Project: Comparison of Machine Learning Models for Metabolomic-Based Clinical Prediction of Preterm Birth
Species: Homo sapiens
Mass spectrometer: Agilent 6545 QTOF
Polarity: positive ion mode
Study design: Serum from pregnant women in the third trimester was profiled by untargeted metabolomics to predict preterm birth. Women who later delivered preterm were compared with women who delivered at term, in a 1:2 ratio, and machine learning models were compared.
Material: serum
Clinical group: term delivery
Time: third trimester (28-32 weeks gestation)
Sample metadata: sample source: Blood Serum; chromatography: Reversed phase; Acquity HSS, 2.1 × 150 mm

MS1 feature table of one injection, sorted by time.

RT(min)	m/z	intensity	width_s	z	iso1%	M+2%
2.90	167.068	2.3e3	4	-	-	-
2.90	311.123	4.6e2	4	-	-	-
2.90	228.085	5.7e2	4	-	-	-
2.90	152.107	5.3e2	4	-	-	-
2.92	289.125	7.1e2	5	-	-	-
2.92	342.155	1.2e3	4	-	-	-
2.92	437.311	4.0e2	1	-	-	-
2.93	135.946	6.4e2	54	-	-	-
2.93	247.105	4.3e2	8	-	-	-
2.93	302.147	1.2e3	5	-	-	-
2.93	199.058	7.1e2	4	-	-	-
2.94	222.077	4.0e2	2	-	-	-
2.95	164.068	2.1e3	5	-	-	-
2.95	184.169	6.5e2	5	-	-	-
2.95	555.275	5.5e2	4	-	-	-
2.95	212.149	5.9e2	4	-	-	-
2.96	219.054	9.8e2	4	-	-	-
2.97	107.542	6.2e2	4	-	-	-
2.97	172.133	3.9e2	4	-	-	-
2.97	233.077	8.5e2	4	-	-	-
2.97	255.084	5.3e2	14	-	-	-
2.97	117.540	4.0e2	3	-	-	-
2.98	116.070	1.1e3	6	-	-	-
2.98	220.116	7.3e2	5	-	-	-
2.98	273.094	7.0e2	4	-	-	-
2.98	277.123	5.7e2	11	-	-	-
2.98	188.032	5.4e2	5	-	-	-
2.98	122.097	4.4e2	26	-	-	-
2.99	138.053	1.3e3	5	-	-	-
2.99	212.128	5.5e2	10	-	-	-
2.99	242.100	9.8e2	5	-	-	-
2.99	181.047	8.2e2	6	-	-	-
2.99	155.068	6.3e2	11	-	-	-
3.00	125.107	6.5e2	5	-	-	-
3.00	228.120	1.1e3	4	-	-	-
3.00	212.092	4.6e2	5	-	-	-
3.02	231.084	1.8e3	5	-	-	-
3.02	305.120	1.1e3	5	-	-	-
3.02	180.063	9.2e2	14	-	-	-
3.03	437.311	9.0e2	4	-	-	-
3.03	195.063	6.4e2	11	-	-	-
3.03	249.064	6.1e2	5	-	-	-
3.03	121.521	5.6e2	3	-	-	-
3.03	249.159	1.2e3	6	-	-	-
3.03	289.125	6.7e2	5	-	-	-
3.04	146.118	5.9e2	4	-	-	-
3.04	163.034	5.1e2	12	-	-	-
3.04	203.089	9.1e2	7	-	-	-
3.05	231.120	2.3e3	3	-	-	-
3.05	173.078	1.0e3	5	-	-	-
3.05	178.122	5.7e2	26	-	-	-
3.05	943.988	4.1e2	27	-	-	-
3.05	115.964	3.9e2	19	-	-	-
3.06	167.067	1.4e3	5	-	-	-
3.06	218.138	6.5e2	4	-	-	-
3.07	97.008	1.1e3	155	-	-	-
3.07	192.063	5.0e2	7	-	-	-
3.07	238.107	1.4e3	4	-	-	-
3.08	170.081	8.1e2	9	-	-	-
3.08	257.149	6.8e2	5	-	-	-
3.08	69.515	6.4e2	43	-	-	-
3.08	190.047	5.4e2	4	-	-	-
3.08	268.115	2.4e3	4	-	-	-
3.08	257.099	2.2e3	5	-	-	-
3.08	130.527	5.4e2	5	-	-	-
3.09	183.073	1.7e3	4	-	-	-
3.09	201.074	1.6e3	5	-	-	-
3.09	170.118	1.2e3	4	-	-	-
3.09	176.073	1.1e3	5	-	-	-
3.09	212.091	7.7e2	6	-	-	-
3.09	185.079	2.2e3	4	-	-	-
3.09	432.223	1.1e3	5	-	-	-
3.09	293.147	4.3e2	3	-	-	-
3.10	215.089	1.2e3	5	-	-	-
3.10	227.052	7.8e2	4	-	-	-
3.10	169.097	1.6e3	4	-	-	-
3.10	279.131	6.6e2	11	-	-	-
3.10	184.095	6.0e2	7	-	-	-
3.10	142.086	4.0e2	4	-	-	-
3.11	239.089	1.0e3	6	-	-	-
3.11	230.072	5.2e2	5	-	-	-
3.11	189.075	4.7e2	6	-	-	-
3.11	144.102	6.4e2	5	-	-	-
3.11	194.118	5.6e2	11	-	-	-
3.11	82.021	4.5e2	21	-	-	-
3.13	186.112	5.4e2	4	-	-	-
3.13	277.124	4.1e2	13	-	-	-
3.13	63.003	4.0e2	6	-	-	-
3.13	201.109	1.5e3	4	-	-	-
3.14	282.131	5.0e2	4	-	-	-
3.14	74.975	4.7e2	13	-	-	-
3.14	133.051	4.5e2	4	-	-	-
3.15	107.541	1.4e3	5	-	-	-
3.15	251.055	1.3e3	3	-	-	-
3.15	182.078	1.1e3	9	-	-	-
3.15	172.133	1.0e3	4	-	-	-
3.15	87.028	7.6e2	5	-	-	-
3.15	210.074	4.2e2	16	-	-	-
3.15	253.053	4.0e2	2	-	-	-
3.15	246.106	4.0e2	4	-	-	-
3.15	200.128	6.3e2	4	-	-	-
3.15	106.515	5.0e2	4	-	-	-
3.16	124.076	4.1e2	4	-	-	-
3.16	263.136	4.1e2	4	-	-	-
3.16	205.045	4.0e2	2	-	-	-
3.17	183.064	1.9e3	8	-	-	-
3.17	68.993	1.5e3	195	-	-	-
3.17	224.128	9.4e2	5	-	-	-
3.17	224.090	7.7e2	10	-	-	-
3.18	204.159	4.0e2	2	-	-	-
3.18	319.162	2.2e3	16	-	-	-
3.19	207.024	1.3e3	5	-	-	-
3.19	195.110	1.3e3	4	-	-	-
3.19	242.100	7.9e2	6	-	-	-
3.20	193.084	7.8e2	5	-	-	-
3.20	168.100	7.3e2	5	-	-	-
3.20	100.112	6.9e2	8	-	-	-
3.20	126.055	5.6e2	3	-	-	-
3.20	183.100	4.1e2	4	-	-	-
3.21	185.128	2.0e3	3	-	-	-
3.21	231.084	1.9e3	6	-	-	-
3.21	126.091	4.6e2	2	-	-	-
3.21	287.109	1.5e3	4	-	-	-
3.21	255.134	4.9e2	3	-	-	-
3.21	320.165	4.1e2	15	-	-	-
3.22	247.115	8.2e2	6	-	-	-
3.22	146.118	6.8e2	3	-	-	-
3.23	221.090	1.1e3	6	-	-	-
3.23	111.044	4.9e2	3	-	-	-
3.24	208.095	1.8e3	11	-	-	-
3.24	142.086	4.6e2	7	-	-	-
3.24	180.100	4.5e2	3	-	-	-
3.24	143.071	1.1e3	4	-	-	-
3.24	165.053	5.6e2	4	-	-	-
3.24	115.076	5.1e2	4	-	-	-
3.25	214.144	1.4e3	3	-	-	-
3.25	334.173	6.1e2	5	-	-	-
3.25	261.121	2.2e3	13	1	16	-
3.25	121.029	4.8e2	4	-	-	-
3.25	337.172	4.0e2	8	-	-	-
3.26	273.130	1.2e3	9	-	-	-
3.26	499.641	4.3e2	2	-	-	-
3.26	113.060	4.1e2	3	-	-	-
3.26	290.147	4.0e2	3	-	-	-
3.27	165.112	2.6e3	3	-	-	-
3.27	491.656	2.3e3	4	2	38	-
3.27	323.157	2.2e3	9	-	-	-
3.27	201.073	1.9e3	6	-	-	-
3.27	249.065	1.3e3	3	-	-	-
3.27	472.682	1.1e3	4	2	47	-
3.27	944.356	1.0e3	3	1	45	-
3.27	102.033	7.4e2	3	-	-	-
3.27	144.102	6.2e2	6	-	-	-
3.27	182.139	5.8e2	3	-	-	-
3.27	175.034	1.6e3	5	-	-	-
3.27	276.143	1.5e3	4	-	-	-
3.27	966.338	1.2e3	3	1	38	-
3.27	283.165	7.8e2	13	-	-	-
3.27	140.106	4.8e2	3	-	-	-
3.27	103.075	4.1e2	3	-	-	-
3.27	510.628	4.0e2	1	-	-	-
3.28	105.526	8.6e2	5	-	-	-
3.28	169.017	6.7e2	5	-	-	-
3.28	335.157	4.9e2	8	-	-	-
3.28	244.129	4.4e2	3	-	-	-
3.28	245.042	3.9e2	3	-	-	-
3.29	153.052	7.8e2	4	-	-	-
3.29	164.069	6.7e2	8	-	-	-
3.29	189.076	1.5e3	4	-	-	-
3.30	201.109	4.0e2	2	-	-	-
3.31	250.105	1.0e3	4	-	-	-
3.31	256.115	4.9e2	5	-	-	-
3.31	191.093	1.1e3	4	-	-	-
3.31	235.054	4.2e2	2	-	-	-
3.32	258.170	1.9e3	3	-	-	-
3.33	225.074	2.0e3	9	-	-	-
3.33	199.058	1.4e3	7	-	-	-
3.33	205.095	4.6e2	4	-	-	-
3.34	197.128	5.5e2	3	-	-	-
3.34	222.112	5.4e2	9	-	-	-
3.34	195.074	2.0e3	3	-	-	-
3.34	179.085	6.3e2	4	-	-	-
3.34	582.298	5.1e2	5	-	-	-
3.35	195.112	5.2e2	6	-	-	-
3.35	180.101	7.7e2	4	-	-	-
3.35	89.531	5.1e2	2	-	-	-
3.35	273.094	4.1e2	5	-	-	-
3.36	182.080	1.3e3	5	-	-	-
3.36	145.086	7.5e2	3	-	-	-
3.36	109.064	7.5e2	3	-	-	-
3.36	167.068	6.9e2	4	-	-	-
3.36	121.539	6.8e2	4	-	-	-
3.36	378.199	4.5e2	2	-	-	-
3.36	56.964	4.1e2	48	-	-	-
3.36	268.117	2.6e3	11	1	17	-
3.36	432.209	2.3e3	4	1	18	-
3.36	247.049	1.9e3	3	-	-	-
3.36	167.997	7.8e2	3	-	-	-
3.36	351.152	7.8e2	6	-	-	-
3.36	201.044	5.8e2	3	-	-	-
